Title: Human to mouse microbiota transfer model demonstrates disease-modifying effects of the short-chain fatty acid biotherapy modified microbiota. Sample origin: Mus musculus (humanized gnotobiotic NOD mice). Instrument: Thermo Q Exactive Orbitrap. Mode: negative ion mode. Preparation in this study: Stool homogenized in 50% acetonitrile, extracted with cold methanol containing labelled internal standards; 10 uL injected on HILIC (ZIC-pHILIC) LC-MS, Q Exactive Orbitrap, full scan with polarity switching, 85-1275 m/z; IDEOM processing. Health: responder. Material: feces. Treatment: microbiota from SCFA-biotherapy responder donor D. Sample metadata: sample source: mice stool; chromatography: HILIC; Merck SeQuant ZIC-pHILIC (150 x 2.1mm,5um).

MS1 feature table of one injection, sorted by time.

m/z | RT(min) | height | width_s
257.125 | 14.87 | 6.5e5 | 16
300.084 | 14.87 | 5.6e5 | 16
337.062 | 14.87 | 4.9e5 | 13
110.025 | 14.87 | 3.7e5 | 18
299.079 | 14.87 | 3.6e5 | 37
288.108 | 14.87 | 2.8e5 | 32
303.072 | 14.89 | 1.1e6 | 42
453.102 | 14.89 | 6.8e5 | 10
251.056 | 14.89 | 3.5e5 | 19
289.055 | 14.89 | 3.2e5 | 14
187.036 | 14.89 | 2.9e5 | 26
224.067 | 14.90 | 2.6e6 | 18
146.065 | 14.90 | 2.2e6 | 16
150.023 | 14.90 | 2.0e6 | 16
184.061 | 14.90 | 4.7e5 | 35
418.192 | 14.90 | 3.2e5 | 11
445.156 | 14.90 | 3.0e5 | 25
408.150 | 14.90 | 2.8e5 | 21
88.040 | 14.92 | 2.3e6 | 7
415.182 | 14.92 | 1.1e6 | 46
270.110 | 14.92 | 7.3e5 | 17
186.026 | 14.92 | 6.0e5 | 23
430.230 | 14.92 | 5.1e5 | 20
515.162 | 14.92 | 5.0e5 | 32
279.072 | 14.92 | 4.2e5 | 32
435.113 | 14.92 | 4.2e5 | 22
488.161 | 14.92 | 3.7e5 | 19
241.002 | 14.92 | 2.9e5 | 16
184.002 | 14.93 | 2.2e6 | 15
308.099 | 14.93 | 1.0e6 | 20
297.145 | 14.93 | 5.1e5 | 15
384.096 | 14.93 | 4.9e5 | 22
737.233 | 14.93 | 4.7e5 | 26
236.023 | 14.93 | 4.2e5 | 18
310.057 | 14.93 | 4.0e5 | 23
94.029 | 14.93 | 3.5e5 | 15
413.130 | 14.93 | 3.0e5 | 8
289.069 | 14.93 | 2.8e5 | 15
262.057 | 14.95 | 9.9e5 | 26
482.199 | 14.95 | 3.5e5 | 20
187.061 | 14.95 | 3.3e5 | 22
225.071 | 14.95 | 3.2e5 | 15
290.088 | 14.96 | 1.2e6 | 35
296.161 | 14.96 | 4.2e5 | 15
240.026 | 14.96 | 3.7e5 | 17
94.980 | 14.98 | 2.6e6 | 10
355.151 | 14.98 | 7.6e5 | 13
306.119 | 14.98 | 4.4e5 | 32
269.088 | 14.98 | 3.5e5 | 29
188.045 | 14.98 | 3.3e5 | 14
364.065 | 14.98 | 2.7e5 | 9
280.093 | 14.99 | 9.8e5 | 26
389.167 | 14.99 | 4.8e5 | 22
277.105 | 14.99 | 2.8e5 | 13
173.093 | 15.01 | 8.6e5 | 15
248.023 | 15.01 | 3.6e5 | 24
229.035 | 15.02 | 9.3e5 | 23
188.104 | 15.02 | 6.3e5 | 13
519.156 | 15.02 | 3.8e5 | 44
155.035 | 15.02 | 3.5e5 | 49
223.028 | 15.02 | 3.1e5 | 24
417.235 | 15.02 | 2.9e5 | 16
124.040 | 15.04 | 2.9e6 | 22
196.061 | 15.04 | 1.0e6 | 20
199.025 | 15.04 | 7.4e5 | 44
167.044 | 15.04 | 6.0e5 | 12
94.030 | 15.04 | 4.0e5 | 15
127.051 | 15.04 | 3.7e5 | 16
152.072 | 15.06 | 8.9e5 | 14
218.039 | 15.06 | 7.1e5 | 19
274.056 | 15.06 | 6.1e5 | 33
464.214 | 15.06 | 3.7e5 | 20
149.045 | 15.07 | 5.3e5 | 52
325.125 | 15.07 | 3.2e5 | 8
317.147 | 15.07 | 2.8e5 | 18
89.024 | 15.09 | 2.6e6 | 40
143.035 | 15.09 | 1.2e6 | 54
142.051 | 15.09 | 1.2e6 | 40
366.105 | 15.09 | 3.0e5 | 8
423.119 | 15.09 | 3.0e5 | 21
119.035 | 15.10 | 1.8e6 | 23
359.120 | 15.10 | 7.5e5 | 13
141.017 | 15.10 | 7.3e5 | 18
101.024 | 15.12 | 2.0e6 | 49
430.194 | 15.12 | 2.9e5 | 19
113.024 | 15.13 | 2.5e6 | 51
340.111 | 15.13 | 1.0e6 | 16
241.094 | 15.13 | 3.6e5 | 35
260.125 | 15.15 | 2.2e6 | 14
160.061 | 15.15 | 1.7e6 | 22
371.157 | 15.15 | 4.7e5 | 15
297.083 | 15.15 | 3.3e5 | 16
314.087 | 15.15 | 3.2e5 | 19
406.118 | 15.15 | 3.1e5 | 17
89.024 | 15.16 | 2.2e6 | 11
175.025 | 15.16 | 1.7e6 | 26
245.066 | 15.16 | 1.1e6 | 21
357.142 | 15.16 | 5.9e5 | 20
258.061 | 15.16 | 4.5e5 | 31
378.104 | 15.16 | 4.2e5 | 15
531.277 | 15.16 | 4.2e5 | 15
336.039 | 15.16 | 3.1e5 | 38
118.051 | 15.18 | 1.4e6 | 24
207.051 | 15.18 | 1.2e6 | 36
332.146 | 15.18 | 1.1e6 | 34
373.159 | 15.18 | 8.1e5 | 17
185.045 | 15.18 | 7.3e5 | 23
291.120 | 15.18 | 6.1e5 | 20
132.040 | 15.18 | 4.9e5 | 8
334.075 | 15.18 | 4.1e5 | 17
352.997 | 15.19 | 7.4e5 | 15
115.004 | 15.21 | 1.6e6 | 21
171.006 | 15.21 | 1.1e6 | 13
310.069 | 15.21 | 9.4e5 | 17
451.167 | 15.21 | 9.3e5 | 11
192.991 | 15.21 | 5.4e5 | 19
236.077 | 15.21 | 5.2e5 | 21
172.033 | 15.21 | 3.2e5 | 16
239.067 | 15.22 | 6.5e5 | 18
114.020 | 15.22 | 6.3e5 | 22
247.093 | 15.22 | 5.2e5 | 31
287.051 | 15.22 | 5.2e5 | 12
356.083 | 15.22 | 4.8e5 | 10
267.052 | 15.22 | 3.7e5 | 36
459.172 | 15.22 | 3.4e5 | 56
473.150 | 15.22 | 2.8e5 | 19
251.023 | 15.24 | 1.6e6 | 24
213.040 | 15.24 | 7.2e5 | 40
187.988 | 15.24 | 7.1e5 | 15
189.040 | 15.24 | 6.8e5 | 26
312.094 | 15.24 | 5.5e5 | 14
115.040 | 15.24 | 4.5e5 | 24
354.994 | 15.24 | 4.4e5 | 15
218.030 | 15.24 | 4.2e5 | 15
284.101 | 15.24 | 3.2e5 | 18
175.995 | 15.24 | 3.1e5 | 11
190.072 | 15.24 | 3.1e5 | 17
169.051 | 15.24 | 3.1e5 | 18
291.018 | 15.24 | 3.0e5 | 24
172.010 | 15.24 | 2.9e5 | 15
382.135 | 15.24 | 2.9e5 | 38
413.107 | 15.24 | 2.9e5 | 19
137.041 | 15.25 | 2.6e6 | 17
338.087 | 15.25 | 7.4e5 | 18
229.012 | 15.25 | 4.9e5 | 14
265.056 | 15.25 | 4.6e5 | 42
210.052 | 15.25 | 4.4e5 | 16
221.030 | 15.25 | 3.3e5 | 12
551.257 | 15.25 | 3.2e5 | 57
253.002 | 15.25 | 3.2e5 | 15
243.098 | 15.25 | 3.1e5 | 20
356.993 | 15.25 | 2.9e5 | 17
141.519 | 15.25 | 2.9e5 | 28
169.986 | 15.27 | 2.0e6 | 15
159.030 | 15.27 | 1.7e6 | 21
284.044 | 15.27 | 5.7e5 | 26
275.077 | 15.27 | 5.2e5 | 23
318.082 | 15.27 | 4.8e5 | 22
321.116 | 15.27 | 4.1e5 | 15
216.012 | 15.27 | 3.7e5 | 13
229.046 | 15.28 | 1.1e6 | 16
290.044 | 15.28 | 8.7e5 | 15
134.034 | 15.28 | 6.7e5 | 16
266.078 | 15.28 | 6.5e5 | 14
282.089 | 15.28 | 5.6e5 | 21
132.020 | 15.28 | 4.5e5 | 11
187.025 | 15.28 | 3.5e5 | 28
286.078 | 15.28 | 3.2e5 | 46
327.088 | 15.30 | 7.4e5 | 30
286.093 | 15.30 | 6.0e5 | 39
132.047 | 15.30 | 3.8e5 | 14
286.056 | 15.30 | 3.8e5 | 19
132.016 | 15.30 | 2.8e5 | 12
283.097 | 15.31 | 1.8e6 | 19
334.033 | 15.31 | 1.6e6 | 15
174.023 | 15.31 | 6.0e5 | 15
401.119 | 15.31 | 5.9e5 | 21
384.188 | 15.31 | 3.4e5 | 15
306.083 | 15.31 | 3.3e5 | 36
355.125 | 15.31 | 3.0e5 | 24
486.183 | 15.31 | 2.9e5 | 30
209.978 | 15.31 | 2.8e5 | 18
329.111 | 15.33 | 8.8e5 | 15
289.141 | 15.33 | 7.4e5 | 32
157.014 | 15.33 | 4.7e5 | 18
190.051 | 15.33 | 3.8e5 | 26
231.062 | 15.33 | 3.6e5 | 15
408.096 | 15.33 | 3.3e5 | 19
432.199 | 15.33 | 2.8e5 | 36
268.049 | 15.34 | 3.3e5 | 18
232.083 | 15.34 | 3.3e5 | 24
323.028 | 15.36 | 2.3e6 | 15
230.030 | 15.36 | 1.7e6 | 15
198.041 | 15.36 | 8.3e5 | 21
336.093 | 15.37 | 2.0e6 | 28
217.083 | 15.37 | 1.5e6 | 20
137.054 | 15.37 | 6.0e5 | 15
274.140 | 15.37 | 3.3e5 | 12
327.117 | 15.37 | 3.1e5 | 26
224.023 | 15.39 | 2.6e6 | 16
151.548 | 15.39 | 3.5e5 | 35
243.051 | 15.40 | 2.2e6 | 18
203.067 | 15.40 | 9.4e5 | 35
148.033 | 15.40 | 9.1e5 | 28
337.094 | 15.40 | 8.8e5 | 26
259.046 | 15.40 | 7.3e5 | 23
200.068 | 15.40 | 7.3e5 | 15
202.036 | 15.40 | 7.3e5 | 19
242.115 | 15.40 | 3.9e5 | 15
289.092 | 15.40 | 3.4e5 | 18
301.117 | 15.42 | 8.8e5 | 16
405.071 | 15.42 | 8.8e5 | 18
347.003 | 15.42 | 6.5e5 | 14
319.098 | 15.42 | 3.8e5 | 14
140.035 | 15.42 | 2.7e5 | 27
343.995 | 15.43 | 1.8e6 | 46
281.033 | 15.43 | 3.3e5 | 16
111.508 | 15.43 | 3.1e5 | 18
244.046 | 15.45 | 2.3e6 | 18
413.131 | 15.45 | 4.9e5 | 15
304.068 | 15.45 | 3.4e5 | 15
264.109 | 15.45 | 2.9e5 | 19
301.079 | 15.47 | 6.5e5 | 44
394.112 | 15.47 | 4.9e5 | 13
335.104 | 15.47 | 3.3e5 | 16
182.046 | 15.48 | 1.6e6 | 19
146.082 | 15.48 | 1.5e6 | 13
166.014 | 15.48 | 1.3e6 | 16
339.063 | 15.48 | 3.3e5 | 9
434.214 | 15.48 | 3.2e5 | 25
225.099 | 15.48 | 2.8e5 | 17
252.004 | 15.50 | 1.6e6 | 14
402.103 | 15.50 | 1.3e6 | 20
236.031 | 15.50 | 1.2e6 | 14
356.099 | 15.50 | 7.8e5 | 15
330.143 | 15.50 | 6.1e5 | 15
429.103 | 15.50 | 4.1e5 | 10
348.999 | 15.50 | 2.8e5 | 16
259.082 | 15.51 | 2.1e6 | 28
258.038 | 15.51 | 1.5e6 | 15
274.105 | 15.51 | 1.4e6 | 29
206.997 | 15.51 | 6.6e5 | 17
122.025 | 15.51 | 4.7e5 | 23
399.046 | 15.53 | 3.3e5 | 15
295.995 | 15.53 | 3.0e5 | 15
191.002 | 15.53 | 2.8e5 | 17
419.130 | 15.54 | 3.0e6 | 26
293.046 | 15.54 | 3.1e5 | 17
272.077 | 15.56 | 1.1e6 | 24
270.121 | 15.56 | 7.3e5 | 19
357.105 | 15.56 | 7.3e5 | 19
270.062 | 15.56 | 6.3e5 | 19
264.051 | 15.56 | 5.2e5 | 16
275.125 | 15.57 | 7.8e5 | 17
557.189 | 15.57 | 4.6e5 | 12
210.008 | 15.57 | 3.1e5 | 15
449.119 | 15.57 | 3.0e5 | 15
90.971 | 15.60 | 1.3e6 | 116
281.125 | 15.60 | 9.8e5 | 16
300.085 | 15.60 | 2.8e5 | 15
182.013 | 15.62 | 3.1e6 | 15
493.282 | 15.62 | 1.6e6 | 81
273.145 | 15.62 | 1.1e6 | 21
450.199 | 15.62 | 4.8e5 | 16
99.009 | 15.63 | 3.2e5 | 18
308.099 | 15.65 | 9.0e5 | 19
178.072 | 15.65 | 4.3e5 | 23
366.050 | 15.65 | 3.9e5 | 28
171.041 | 15.65 | 3.3e5 | 15
257.126 | 15.66 | 3.0e6 | 16
195.041 | 15.66 | 1.7e6 | 17
167.035 | 15.66 | 1.3e6 | 17
129.019 | 15.66 | 1.0e6 | 18
495.169 | 15.66 | 6.2e5 | 26
193.035 | 15.66 | 6.1e5 | 23
148.061 | 15.66 | 4.7e5 | 16
329.147 | 15.68 | 4.3e5 | 17
260.024 | 15.68 | 3.1e5 | 16
443.178 | 15.69 | 1.4e6 | 25
260.041 | 15.69 | 4.3e5 | 15
154.975 | 15.69 | 3.9e5 | 13
346.056 | 15.71 | 1.9e6 | 16
284.090 | 15.71 | 3.6e5 | 13
266.089 | 15.71 | 2.8e5 | 16
210.052 | 15.72 | 7.7e5 | 14
343.083 | 15.72 | 3.5e5 | 22
408.200 | 15.72 | 2.8e5 | 22
468.151 | 15.74 | 1.7e6 | 27
251.056 | 15.74 | 8.4e5 | 18
470.148 | 15.74 | 7.1e5 | 27
222.077 | 15.74 | 5.9e5 | 16
406.118 | 15.74 | 3.9e5 | 21
280.069 | 15.74 | 3.4e5 | 20
444.181 | 15.74 | 3.2e5 | 21
358.162 | 15.75 | 1.6e6 | 19
95.986 | 15.75 | 1.5e6 | 19
90.971 | 15.75 | 1.3e6 | 9
294.083 | 15.75 | 1.0e6 | 20
322.114 | 15.75 | 8.9e5 | 17
162.077 | 15.75 | 3.9e5 | 16
405.115 | 15.78 | 1.7e6 | 25
313.140 | 15.78 | 1.1e6 | 28
154.051 | 15.78 | 8.6e5 | 17
230.067 | 15.78 | 6.0e5 | 22
301.103 | 15.78 | 4.9e5 | 25
220.083 | 15.78 | 3.0e5 | 23
346.114 | 15.78 | 2.9e5 | 16
134.047 | 15.80 | 6.0e5 | 20
233.078 | 15.80 | 5.9e5 | 26
333.060 | 15.80 | 5.4e5 | 12
460.205 | 15.80 | 4.4e5 | 16
469.153 | 15.80 | 3.7e5 | 25
163.040 | 15.80 | 2.8e5 | 17
232.046 | 15.82 | 5.9e5 | 18
286.067 | 15.82 | 3.3e5 | 15
432.174 | 15.83 | 1.9e6 | 33
305.088 | 15.83 | 1.6e6 | 18
337.077 | 15.83 | 3.6e5 | 15
210.992 | 15.85 | 6.8e5 | 14
369.166 | 15.85 | 4.1e5 | 17
337.126 | 15.85 | 3.2e5 | 12
315.131 | 15.86 | 1.9e6 | 21
196.070 | 15.86 | 5.5e5 | 15
365.099 | 15.86 | 4.4e5 | 17
367.087 | 15.86 | 3.2e5 | 18
322.077 | 15.86 | 2.8e5 | 27
274.045 | 15.88 | 3.1e5 | 14
212.044 | 15.89 | 1.5e6 | 15
241.002 | 15.89 | 4.1e5 | 33
639.109 | 15.91 | 6.0e5 | 16
321.131 | 15.91 | 5.8e5 | 31
296.089 | 15.92 | 1.4e6 | 27
108.042 | 15.92 | 3.5e5 | 14
427.231 | 15.92 | 3.0e5 | 17
90.971 | 15.94 | 1.3e6 | 10
300.071 | 15.94 | 4.5e5 | 18
104.035 | 15.95 | 3.0e6 | 15
218.013 | 15.95 | 2.3e6 | 16
204.981 | 15.95 | 9.2e5 | 73
181.014 | 15.95 | 5.5e5 | 20
356.194 | 15.97 | 3.4e5 | 17
503.162 | 15.98 | 8.8e5 | 25
323.134 | 15.98 | 3.4e5 | 15
300.140 | 15.98 | 2.8e5 | 20
322.044 | 16.00 | 7.1e5 | 15
339.108 | 16.01 | 1.4e6 | 15
259.141 | 16.01 | 3.1e5 | 16
208.062 | 16.01 | 3.0e5 | 34
90.971 | 16.05 | 1.3e6 | 14
195.030 | 16.05 | 4.0e5 | 16
216.135 | 16.06 | 3.5e5 | 16
305.135 | 16.06 | 3.5e5 | 18
228.172 | 16.08 | 4.3e5 | 25
204.913 | 16.08 | 3.8e5 | 93
229.012 | 16.08 | 3.5e5 | 26
305.081 | 16.09 | 1.0e6 | 14
349.162 | 16.11 | 6.5e5 | 57
128.017 | 16.11 | 4.4e5 | 18
291.073 | 16.11 | 4.3e5 | 19
232.028 | 16.12 | 2.8e6 | 17
175.025 | 16.12 | 2.5e6 | 27
268.086 | 16.12 | 1.3e6 | 15
289.140 | 16.12 | 6.8e5 | 19
116.017 | 16.12 | 6.2e5 | 17
317.147 | 16.12 | 5.2e5 | 17
179.997 | 16.12 | 3.3e5 | 16
179.027 | 16.12 | 3.2e5 | 14
301.116 | 16.12 | 2.9e5 | 22
359.062 | 16.14 | 1.3e6 | 17
281.126 | 16.14 | 5.5e5 | 14
240.018 | 16.15 | 1.2e6 | 18
258.061 | 16.15 | 8.1e5 | 23
321.087 | 16.15 | 6.9e5 | 19
286.060 | 16.15 | 6.9e5 | 17
255.051 | 16.15 | 5.7e5 | 20
293.045 | 16.15 | 5.6e5 | 16
119.505 | 16.15 | 3.5e5 | 14
301.056 | 16.15 | 2.9e5 | 17
223.046 | 16.17 | 8.3e5 | 20
240.051 | 16.18 | 1.1e6 | 18
272.090 | 16.18 | 2.8e5 | 16
212.023 | 16.20 | 7.5e5 | 16
221.012 | 16.20 | 4.7e5 | 16
327.156 | 16.20 | 3.7e5 | 14
333.059 | 16.21 | 3.9e5 | 12
286.003 | 16.23 | 4.2e5 | 21
219.062 | 16.23 | 3.6e5 | 17
332.146 | 16.24 | 5.5e5 | 39
421.140 | 16.24 | 5.2e5 | 18
259.130 | 16.24 | 3.1e5 | 15
359.158 | 16.24 | 3.1e5 | 23
218.067 | 16.26 | 1.5e6 | 16
101.024 | 16.26 | 1.2e6 | 18
167.997 | 16.28 | 1.4e6 | 14
333.083 | 16.28 | 4.0e5 | 24
90.971 | 16.29 | 1.3e6 | 28
260.023 | 16.29 | 7.4e5 | 16
173.009 | 16.29 | 2.9e5 | 18
182.970 | 16.31 | 3.0e5 | 14
205.953 | 16.32 | 3.2e5 | 13
